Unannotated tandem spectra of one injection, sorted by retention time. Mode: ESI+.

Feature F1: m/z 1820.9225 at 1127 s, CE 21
168.253  79 / 182.877  83 /
638.977  100 / 1168.334  85

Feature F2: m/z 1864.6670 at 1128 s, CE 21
171.652  81 / 194.979  73 /
403.433  100 / 895.551  88 /
1833.494  93

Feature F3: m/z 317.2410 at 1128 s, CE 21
59.975  7 / 65.906  8 /
102.128  100 / 151.875  8

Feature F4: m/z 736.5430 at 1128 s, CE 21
228.778  3 / 551.329  8 /
607.390  10 / 663.454  12 /
736.543  100

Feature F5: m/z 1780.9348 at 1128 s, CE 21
168.776  78 / 237.947  74 /
242.327  75 / 506.893  76 /
1705.904  100

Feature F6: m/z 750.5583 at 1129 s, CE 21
88.112  100 / 750.558  57

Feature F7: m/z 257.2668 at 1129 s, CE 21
55.972  1 / 58.949  1 /
158.823  1 / 189.096  1 /
195.013  2 / 196.005  1 /
257.267  100

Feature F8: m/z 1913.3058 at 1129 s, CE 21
161.928  81 / 174.223  83 /
184.583  80 / 208.278  88 /
222.866  99 / 283.338  100 /
299.872  85 / 356.794  82 /
437.215  91 / 1788.482  86

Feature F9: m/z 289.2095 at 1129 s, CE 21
88.112  100 / 168.874  10 /
216.930  9 / 262.838  10

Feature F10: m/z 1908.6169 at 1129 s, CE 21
494.999  91 / 574.512  81 /
872.064  100 / 1002.881  96

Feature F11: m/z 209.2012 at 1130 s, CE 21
149.023  4 / 167.034  1 /
209.201  100

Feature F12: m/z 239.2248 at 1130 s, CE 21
89.060  12 / 102.128  100

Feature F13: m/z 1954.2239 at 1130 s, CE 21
181.614  69 / 188.802  72 /
200.562  68 / 221.018  76 /
523.935  78 / 558.948  80 /
609.858  75 / 901.344  80 /
1185.451  100 / 1276.708  79

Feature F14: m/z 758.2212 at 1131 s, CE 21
149.045  45 / 225.044  38 /
281.052  60 / 299.062  100 /
300.062  53 / 355.069  45 /
359.029  64 / 360.029  43 /
416.037  71 / 504.110  43

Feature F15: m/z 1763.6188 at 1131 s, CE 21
277.914  81 / 289.372  85 /
333.659  80 / 401.604  96 /
420.683  81 / 454.667  88 /
503.319  97 / 972.712  100 /
1691.534  90

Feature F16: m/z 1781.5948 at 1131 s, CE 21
154.212  83 / 154.220  83 /
209.557  86 / 220.682  93 /
258.881  90 / 494.475  88 /
821.483  100 / 835.826  91 /
1353.907  94 / 1759.644  98

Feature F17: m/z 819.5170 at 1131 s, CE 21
99.110  87 / 114.143  80 /
121.014  81 / 156.174  100 /
186.885  85 / 286.923  87 /
368.096  87 / 487.665  85 /
551.997  93 / 671.734  83

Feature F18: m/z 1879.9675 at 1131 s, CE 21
398.408  85 / 551.453  79 /
738.268  100 / 787.824  87 /
816.122  75 / 850.321  80 /
1203.153  98

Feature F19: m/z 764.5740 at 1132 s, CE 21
102.128  100 / 764.574  35

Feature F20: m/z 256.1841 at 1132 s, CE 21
125.107  1 / 174.106  1 /
194.009  4 / 256.184  100

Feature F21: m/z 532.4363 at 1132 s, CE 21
58.203  21 / 84.671  22 /
134.290  21 / 142.123  100 /
145.460  23 / 157.501  27 /
159.182  22 / 164.270  22 /
192.677  21 / 244.363  25

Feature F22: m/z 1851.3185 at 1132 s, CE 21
202.090  100 / 244.222  51 /
367.469  56 / 991.731  54 /
1077.178  65

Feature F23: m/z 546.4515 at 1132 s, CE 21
156.139  100 / 163.841  48 /
174.858  50 / 256.093  43 /
323.331  50

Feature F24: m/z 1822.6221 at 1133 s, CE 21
165.975  78 / 169.046  88 /
176.886  89 / 257.264  96 /
374.774  100 / 602.716  89 /
799.999  90 / 1683.464  96

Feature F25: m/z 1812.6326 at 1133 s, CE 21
151.228  75 / 167.899  81 /
203.155  75 / 209.343  100 /
300.832  73

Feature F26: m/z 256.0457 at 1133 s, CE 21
125.107  10 / 157.079  7 /
194.009  55 / 256.046  100

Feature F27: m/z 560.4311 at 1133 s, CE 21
154.894  55 / 164.184  48 /
170.154  100 / 214.971  46 /
229.269  58 / 260.035  46 /
327.376  55 / 516.652  45

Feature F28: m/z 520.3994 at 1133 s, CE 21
71.080  77 / 102.128  87 /
208.222  74 / 208.789  73 /
222.745  70 / 407.439  100

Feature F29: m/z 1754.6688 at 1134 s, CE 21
241.896  81 / 247.049  80 /
348.124  100 / 472.416  99 /
603.634  88 / 638.512  99 /
706.800  93 / 729.752  86 /
997.833  88 / 1459.451  83

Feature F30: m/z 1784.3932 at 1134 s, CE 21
189.874  75 / 201.679  87 /
309.637  78 / 355.044  80 /
358.271  77 / 378.822  85 /
538.177  79 / 624.964  100 /
786.551  86 / 1014.806  78

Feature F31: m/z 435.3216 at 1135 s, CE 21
53.209  26 / 74.018  38 /
74.021  28 / 101.676  27 /
106.633  27 / 112.514  26 /
147.747  29 / 150.711  29 /
164.355  30 / 435.325  100

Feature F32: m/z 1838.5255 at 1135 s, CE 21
183.027  72 / 285.358  73 /
339.266  76 / 365.876  68 /
371.617  70 / 373.670  68 /
562.857  92 / 738.833  76 /
922.424  68 / 1534.708  100

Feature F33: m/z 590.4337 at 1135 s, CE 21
64.977  15 / 102.128  100 /
179.872  13 / 179.981  16 /
236.275  16 / 590.431  25

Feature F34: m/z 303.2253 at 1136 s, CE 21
88.112  7 / 102.128  100 /
162.021  6

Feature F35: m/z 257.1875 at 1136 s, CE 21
64.911  1 / 70.949  1 /
130.981  1 / 187.819  1 /
195.012  3 / 249.297  1 /
257.187  100

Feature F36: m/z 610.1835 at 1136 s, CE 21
74.096  13 / 221.085  15 /
237.849  15 / 355.070  87 /
601.694  14 / 610.185  100

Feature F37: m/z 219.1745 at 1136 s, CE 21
49.005  2 / 50.013  2 /
67.905  2 / 85.034  2 /
120.109  3 / 122.910  3 /
127.055  2 / 177.091  2 /
203.071  3 / 219.174  100

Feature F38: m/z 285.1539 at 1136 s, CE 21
116.966  41 / 152.201  9 /
159.013  67 / 190.006  10 /
201.060  61 / 241.091  27 /
243.094  13 / 243.107  70 /
285.154  100

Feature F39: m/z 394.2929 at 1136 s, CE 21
56.984  40 / 57.070  43 /
88.007  44 / 106.110  40 /
150.027  91 / 151.028  51 /
209.118  100 / 214.086  39 /
277.695  46 / 313.904  43

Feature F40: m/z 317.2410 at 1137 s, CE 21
100.083  8 / 102.128  100 /
116.837  8 / 125.013  8 /
141.049  9 / 172.834  9

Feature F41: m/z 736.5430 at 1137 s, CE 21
102.916  3 / 138.902  3 /
495.268  6 / 504.323  3 /
551.327  7 / 566.852  3 /
607.391  12 / 639.006  3 /
663.455  15 / 736.542  100

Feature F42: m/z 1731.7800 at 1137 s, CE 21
205.389  94 / 230.319  91 /
280.052  90 / 326.587  84 /
804.419  96 / 1008.433  100

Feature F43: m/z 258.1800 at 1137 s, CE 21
65.066  3 / 95.956  3 /
117.995  3 / 119.865  3 /
150.821  3 / 234.199  3 /
258.179  100

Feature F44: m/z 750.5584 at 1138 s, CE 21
88.112  100 / 750.558  57

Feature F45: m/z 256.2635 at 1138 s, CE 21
194.009  5 / 256.263  100

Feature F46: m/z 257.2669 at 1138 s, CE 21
140.083  1 / 195.012  2 /
196.005  1 / 257.267  100

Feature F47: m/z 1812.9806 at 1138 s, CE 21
188.524  78 / 283.905  96 /
328.029  95 / 349.754  80 /
382.152  84 / 776.786  93 /
961.468  90 / 974.973  81 /
998.531  98 / 1183.773  100

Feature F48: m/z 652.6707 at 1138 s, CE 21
72.898  16 / 88.112  100 /
148.843  15 / 158.964  18 /
202.940  15 / 414.098  16 /
424.229  17 / 433.297  16 /
437.495  15 / 447.133  16

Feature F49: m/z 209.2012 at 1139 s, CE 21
149.023  3 / 167.034  1 /
209.201  100

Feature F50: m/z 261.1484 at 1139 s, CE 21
115.932  100

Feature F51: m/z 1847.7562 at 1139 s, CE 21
322.501  91 / 360.209  77 /
377.188  89 / 441.498  96 /
449.236  80 / 468.822  100 /
501.936  82 / 676.232  83 /
1282.647  87 / 1408.692  97

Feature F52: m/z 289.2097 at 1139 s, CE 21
72.925  10 / 88.112  100 /
127.157  11 / 134.209  11 /
174.325  10

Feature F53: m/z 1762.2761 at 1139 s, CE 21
176.252  86 / 196.853  78 /
359.189  87 / 390.930  85 /
432.038  82 / 689.754  75 /
1004.400  85 / 1186.534  79 /
1230.141  100 / 1439.107  80

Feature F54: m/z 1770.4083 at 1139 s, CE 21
166.011  66 / 176.572  81 /
202.090  100 / 265.295  75 /
625.009  81 / 935.083  87 /
1307.208  79 / 1434.497  84

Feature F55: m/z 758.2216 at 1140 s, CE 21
149.045  10 / 225.044  7 /
281.051  14 / 299.062  28 /
355.069  12 / 359.028  19 /
415.037  14 / 429.088  12 /
503.108  7 / 758.221  100

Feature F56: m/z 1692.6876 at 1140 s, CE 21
202.067  100 / 202.090  78 /
264.492  57 / 292.477  57 /
318.327  55 / 445.361  57 /
637.462  66 / 739.670  55 /
1119.651  62 / 1241.217  62

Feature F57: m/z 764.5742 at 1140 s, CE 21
102.128  100 / 764.574  32

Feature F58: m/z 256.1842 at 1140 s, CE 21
125.107  1 / 194.009  4 /
256.184  100

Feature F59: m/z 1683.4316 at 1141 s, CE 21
170.110  63 / 202.090  100 /
287.850  59 / 298.220  59 /
345.101  62 / 441.141  75 /
694.618  71 / 1083.777  90 /
1135.118  65

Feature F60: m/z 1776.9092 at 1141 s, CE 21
152.910  86 / 196.946  90 /
233.153  88 / 254.409  84 /
282.297  96 / 656.086  95 /
717.517  93 / 1568.983  91 /
1639.804  94 / 1705.558  100

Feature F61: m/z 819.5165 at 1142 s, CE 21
94.127  52 / 142.165  46 /
156.175  100 / 278.773  53 /
293.368  56 / 293.951  54 /
361.220  53 / 382.714  51 /
599.030  53 / 752.050  56

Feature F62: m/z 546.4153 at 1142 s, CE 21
74.104  35 / 77.003  30 /
83.979  28 / 85.973  30 /
86.054  33 / 156.138  100 /
170.973  41 / 279.737  36 /
358.694  34

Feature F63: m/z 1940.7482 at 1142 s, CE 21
182.755  82 / 207.135  75 /
207.385  100 / 352.560  83 /
450.915  79 / 475.727  83 /
486.440  78 / 897.067  96 /
1288.402  83 / 1387.601  78

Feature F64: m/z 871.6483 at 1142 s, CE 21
95.954  11 / 138.911  12 /
158.161  11 / 185.070  14 /
204.232  11 / 209.201  100 /
210.113  11 / 220.084  10 /
617.147  12 / 645.094  14

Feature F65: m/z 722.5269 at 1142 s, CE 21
85.068  2 / 165.179  3 /
457.437  3 / 495.265  8 /
544.577  2 / 551.328  23 /
607.390  27 / 663.452  30 /
722.526  100

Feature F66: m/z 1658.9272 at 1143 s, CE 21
318.321  100

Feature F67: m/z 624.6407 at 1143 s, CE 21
88.112  100 / 128.029  8 /
130.032  7 / 221.085  11 /
236.750  8 / 295.102  8 /
513.256  11 / 537.535  12 /
565.566  20 / 624.636  54

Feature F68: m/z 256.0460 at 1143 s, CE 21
88.076  7 / 125.107  12 /
194.009  57 / 256.046  100

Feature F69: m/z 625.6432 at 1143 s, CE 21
80.098  19 / 88.112  100 /
92.933  20 / 204.963  22 /
282.280  20 / 513.255  37 /
569.322  32 / 625.637  74

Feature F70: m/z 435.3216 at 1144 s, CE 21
81.002  35 / 184.144  32 /
196.150  31 / 202.090  71 /
332.950  31 / 435.326  100

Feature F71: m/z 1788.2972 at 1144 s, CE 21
153.230  83 / 166.099  82 /
212.759  91 / 244.946  100 /
293.478  82 / 351.397  79 /
356.506  74 / 479.840  80

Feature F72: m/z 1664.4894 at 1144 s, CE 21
151.679  63 / 224.335  70 /
381.646  76 / 458.678  72 /
609.455  92 / 949.403  100

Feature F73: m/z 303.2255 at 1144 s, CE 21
88.112  15 / 102.128  100 /
116.838  6

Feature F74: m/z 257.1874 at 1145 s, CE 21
54.903  1 / 82.909  1 /
120.058  1 / 195.013  3 /
202.060  1 / 257.188  100

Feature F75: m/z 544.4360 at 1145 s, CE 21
99.044  60 / 154.159  58 /
224.020  86 / 227.084  100 /
248.135  63 / 252.984  59 /
270.282  62 / 369.035  54

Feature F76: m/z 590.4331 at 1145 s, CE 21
67.894  13 / 102.128  100 /
250.795  15 / 266.107  15 /
278.298  15 / 383.672  14 /
384.159  14 / 590.432  27

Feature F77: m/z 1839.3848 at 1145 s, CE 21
151.066  80 / 222.397  86 /
369.310  98 / 1442.934  100

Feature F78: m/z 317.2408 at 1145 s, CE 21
102.128  100 / 146.062  7 /
236.927  7

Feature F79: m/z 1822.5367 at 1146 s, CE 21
156.622  86 / 180.261  84 /
258.514  78 / 260.393  91 /
273.019  98 / 312.529  89 /
615.984  97 / 755.727  90 /
1017.275  100 / 1694.043  96

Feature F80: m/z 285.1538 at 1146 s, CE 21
116.966  34 / 144.880  8 /
159.013  43 / 201.060  37 /
206.260  9 / 222.928  10 /
241.092  31 / 243.107  80 /
285.154  100

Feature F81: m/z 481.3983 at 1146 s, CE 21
101.886  8 / 124.894  7 /
158.964  14 / 273.763  8 /
318.792  21 / 321.758  8 /
363.790  100 / 381.800  25 /
422.839  74

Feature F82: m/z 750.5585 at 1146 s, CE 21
88.112  100 / 750.558  56

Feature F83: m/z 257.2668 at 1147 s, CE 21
195.012  2 / 196.005  1 /
257.267  100

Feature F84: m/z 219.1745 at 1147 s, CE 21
56.914  2 / 120.028  3 /
219.174  100

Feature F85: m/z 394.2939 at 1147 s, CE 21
51.902  31 / 149.023  38 /
150.027  46 / 159.112  35 /
209.117  100 / 223.014  31 /
293.684  29 / 344.395  34

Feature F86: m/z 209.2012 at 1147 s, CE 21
149.023  4 / 209.201  100

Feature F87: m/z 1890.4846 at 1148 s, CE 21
192.874  76 / 377.722  80 /
706.172  73 / 731.955  80 /
770.061  78 / 870.004  83 /
992.291  84 / 1080.041  87 /
1104.882  76 / 1218.538  100

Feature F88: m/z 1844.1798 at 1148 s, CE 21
153.060  82 / 164.849  79 /
243.355  100 / 253.077  91 /
381.266  78 / 500.058  86 /
590.806  79 / 681.010  87 /
831.277  76 / 883.600  78

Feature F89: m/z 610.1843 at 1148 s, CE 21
119.061  10 / 221.085  15 /
245.980  11 / 299.062  23 /
355.071  91 / 374.041  10 /
419.096  10 / 456.018  10 /
537.536  15 / 610.184  100

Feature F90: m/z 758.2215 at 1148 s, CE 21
149.045  9 / 281.052  14 /
299.062  28 / 341.019  6 /
355.070  13 / 359.029  13 /
415.037  14 / 429.089  14 /
503.108  13 / 758.222  100

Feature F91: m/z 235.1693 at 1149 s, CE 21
179.107  2 / 235.169  100

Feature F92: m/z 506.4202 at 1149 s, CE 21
88.880  61 / 102.128  100 /
110.103  46 / 137.095  47 /
368.898  51 / 487.175  50

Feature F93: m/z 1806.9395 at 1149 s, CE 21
210.096  90 / 333.955  90 /
345.228  85 / 348.560  80 /
611.117  100 / 625.003  87 /
776.332  83 / 998.950  84 /
1635.929  88 / 1777.223  89

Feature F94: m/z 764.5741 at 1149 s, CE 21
102.128  100 / 764.574  37

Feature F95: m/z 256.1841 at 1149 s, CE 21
125.107  1 / 194.009  4 /
256.184  100

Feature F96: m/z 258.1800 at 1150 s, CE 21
57.993  3 / 109.049  4 /
179.843  3 / 196.005  8 /
258.179  100

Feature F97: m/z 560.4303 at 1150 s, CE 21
122.889  53 / 137.137  62 /
145.099  59 / 170.154  100 /
228.772  63 / 240.176  62 /
377.025  58 / 436.892  55

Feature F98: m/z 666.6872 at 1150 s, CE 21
90.907  6 / 102.128  100 /
212.028  7 / 375.188  7 /
534.903  6 / 548.035  6 /
666.686  22

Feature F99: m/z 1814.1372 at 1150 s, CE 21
173.940  79 / 218.927  84 /
266.711  83 / 277.390  82 /
952.364  91 / 974.872  100 /
996.513  86 / 1281.465  96

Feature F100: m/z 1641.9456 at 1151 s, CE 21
267.261  96 / 464.940  97 /
1143.635  100

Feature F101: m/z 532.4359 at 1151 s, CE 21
82.995  30 / 88.968  33 /
142.123  100 / 147.889  31 /
279.056  29 / 283.213  32 /
427.125  32 / 518.449  41

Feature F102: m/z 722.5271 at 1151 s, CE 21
75.932  3 / 184.228  2 /
267.249  3 / 288.249  3 /
495.266  9 / 551.328  25 /
607.390  33 / 608.395  3 /
663.454  28 / 722.527  100

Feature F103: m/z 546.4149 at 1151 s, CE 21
85.948  40 / 138.892  36 /
156.138  100 / 212.090  43 /
231.913  41 / 477.508  39

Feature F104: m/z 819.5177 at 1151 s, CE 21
156.175  100 / 160.938  60 /
183.076  52 / 289.336  52 /
341.117  51 / 357.359  63 /
484.846  65 / 608.091  56 /
766.045  55 / 815.672  55

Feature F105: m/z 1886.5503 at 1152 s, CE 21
245.479  76 / 294.423  73 /
624.983  100 / 650.487  95 /
1149.064  84 / 1227.921  78 /
1322.832  84

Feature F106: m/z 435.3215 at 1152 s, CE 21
66.914  33 / 88.916  40 /
101.909  34 / 102.914  34 /
136.844  34 / 148.911  34 /
178.809  33 / 203.759  38 /
338.407  37 / 435.328  100

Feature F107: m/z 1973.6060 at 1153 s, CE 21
178.122  88 / 257.387  82 /
266.655  83 / 354.538  100 /
424.592  77 / 751.592  85 /
764.799  79 / 795.051  83 /
798.631  80 / 1124.974  84

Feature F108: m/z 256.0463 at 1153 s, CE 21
194.009  61 / 256.046  100

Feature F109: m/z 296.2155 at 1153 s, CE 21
125.107  23 / 207.186  46 /
296.216  100

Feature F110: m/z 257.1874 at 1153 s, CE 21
195.012  2 / 218.196  1 /
255.298  1 / 257.188  100

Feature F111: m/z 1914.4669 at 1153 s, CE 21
191.467  76 / 237.852  88 /
243.569  78 / 259.964  81 /
293.175  82 / 402.592  80 /
488.966  91 / 1190.145  85 /
1389.143  100 / 1506.549  93

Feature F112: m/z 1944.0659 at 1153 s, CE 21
225.702  60 / 244.258  67 /
691.802  67 / 848.119  65 /
857.574  67 / 903.495  68 /
1054.256  66 / 1636.573  70 /
1771.132  100 / 1923.300  68

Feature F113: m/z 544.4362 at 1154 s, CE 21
158.964  50 / 168.870  50 /
183.186  48 / 227.083  100 /
230.009  48 / 275.150  57 /
338.670  53 / 355.724  43 /
355.812  47

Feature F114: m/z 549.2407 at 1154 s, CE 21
71.239  90 / 131.477  100 /
154.618  96

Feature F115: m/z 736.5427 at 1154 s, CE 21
102.112  3 / 135.964  4 /
248.851  3 / 268.236  4 /
464.938  4 / 495.267  5 /
551.329  13 / 607.389  10 /
663.456  11 / 736.542  100

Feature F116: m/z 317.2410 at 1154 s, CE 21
102.128  100 / 111.913  8 /
124.882  8 / 203.085  42

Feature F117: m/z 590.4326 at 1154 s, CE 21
102.128  100 / 225.922  15 /
448.806  16 / 461.790  16 /
590.430  35

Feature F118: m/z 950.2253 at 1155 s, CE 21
103.885  96 / 165.083  98 /
476.102  94 / 577.159  100 /
831.643  98

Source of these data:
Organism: Homo sapiens; human cytomegalovirus
MS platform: Thermo Orbitrap Exploris 240
Study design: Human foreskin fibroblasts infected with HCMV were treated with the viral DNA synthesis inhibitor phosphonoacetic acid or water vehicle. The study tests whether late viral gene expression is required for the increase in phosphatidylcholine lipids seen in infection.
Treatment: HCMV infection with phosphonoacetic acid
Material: cultured primary fibroblast cells
Strain: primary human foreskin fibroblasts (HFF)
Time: 72 hours post infection
Method: positive mode, reversed phase C18
Dose: 100 ug/mL
Title: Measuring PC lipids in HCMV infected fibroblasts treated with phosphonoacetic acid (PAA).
